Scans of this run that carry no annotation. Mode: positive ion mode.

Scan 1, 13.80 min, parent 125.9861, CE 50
strong (>30%): 42.4191 84.9594 108.0444
medium (5-30%): 82.7048 84.4630

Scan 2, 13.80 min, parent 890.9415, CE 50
strong (>30%): 553.3100

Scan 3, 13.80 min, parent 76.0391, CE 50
strong (>30%): 42.4115 59.0095

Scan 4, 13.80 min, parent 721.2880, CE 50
strong (>30%): 86.0962 90.0037 110.0711 216.1009 483.0060

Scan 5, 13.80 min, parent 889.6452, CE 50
strong (>30%): 109.0742 110.0715 220.2581 390.1122 774.4613
medium (5-30%): 290.2203 389.3649

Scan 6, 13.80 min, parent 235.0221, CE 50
strong (>30%): 58.2253 61.6512 90.4065 109.7656 136.9227 139.5241 145.0269 225.3764 228.4222

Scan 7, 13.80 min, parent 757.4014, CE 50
strong (>30%): 494.7759 631.1691

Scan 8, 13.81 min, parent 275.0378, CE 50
strong (>30%): 94.3683 130.0515 152.5734

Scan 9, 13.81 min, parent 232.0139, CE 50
strong (>30%): 74.9214 124.9924 171.0071 222.1023

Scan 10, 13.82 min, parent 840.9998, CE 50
strong (>30%): 841.2269 1044.1198 1649.2590 3050.4207

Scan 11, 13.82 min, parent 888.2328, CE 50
strong (>30%): 162.7240 170.3834 479.3555 515.1176 658.1409

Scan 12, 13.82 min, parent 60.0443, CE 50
strong (>30%): 43.0178 60.0443
weak (<5%): 42.0337

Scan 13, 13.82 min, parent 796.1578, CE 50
strong (>30%): 110.0712 176.7919 397.8683 420.9765 544.3612 567.1838 705.7449

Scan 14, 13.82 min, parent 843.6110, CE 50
strong (>30%): 1165.1627 2542.8379

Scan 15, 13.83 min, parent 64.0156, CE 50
strong (>30%): 43.0677 45.2663

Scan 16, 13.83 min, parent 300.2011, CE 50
strong (>30%): 60.2945 62.8949 111.5927 161.2085 296.4859

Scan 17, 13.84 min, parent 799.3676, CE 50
strong (>30%): 84.0807 86.0966 110.0713 129.1021

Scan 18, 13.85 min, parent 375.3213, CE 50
strong (>30%): 57.4716 62.6658 65.8125 78.5435 102.4748 168.3184 220.6742 323.4323 343.5224 347.1285 352.6901

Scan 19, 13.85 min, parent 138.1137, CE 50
strong (>30%): 64.9634 68.9260 74.0787 80.8802

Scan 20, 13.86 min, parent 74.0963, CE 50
strong (>30%): 74.0964
medium (5-30%): 46.0651

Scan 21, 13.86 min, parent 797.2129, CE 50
strong (>30%): 598.2581

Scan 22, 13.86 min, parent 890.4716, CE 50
strong (>30%): 466.2852 726.3821 767.4406

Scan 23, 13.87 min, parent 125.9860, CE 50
strong (>30%): 84.9599 108.0446
medium (5-30%): 117.9463

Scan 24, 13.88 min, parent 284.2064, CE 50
strong (>30%): 69.7030 79.7856 121.5972 221.2194 227.0659 228.6357

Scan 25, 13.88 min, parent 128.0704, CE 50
strong (>30%): 82.0651 128.0709

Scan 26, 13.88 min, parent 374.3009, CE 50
strong (>30%): 70.5863 84.5477 102.6339 120.2075 250.5483 305.9660

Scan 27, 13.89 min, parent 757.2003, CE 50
strong (>30%): 486.0378 660.0989

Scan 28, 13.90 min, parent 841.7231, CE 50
strong (>30%): 409.0297 647.8567 654.3552

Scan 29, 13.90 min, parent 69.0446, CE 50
strong (>30%): 69.0447
medium (5-30%): 46.5285

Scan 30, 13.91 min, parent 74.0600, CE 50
strong (>30%): 46.0651
medium (5-30%): 74.0602

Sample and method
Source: Homo sapiens (uninfected)
Instrument: Thermo Orbitrap Exploris 240
Run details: health: uninfected; time: 12 h; dose: 41 µM; material: red blood cells; chromatography: HILIC; Atlantis Premier BEH Z-HILIC (100 x 2.1mm, 1.7um)
Study: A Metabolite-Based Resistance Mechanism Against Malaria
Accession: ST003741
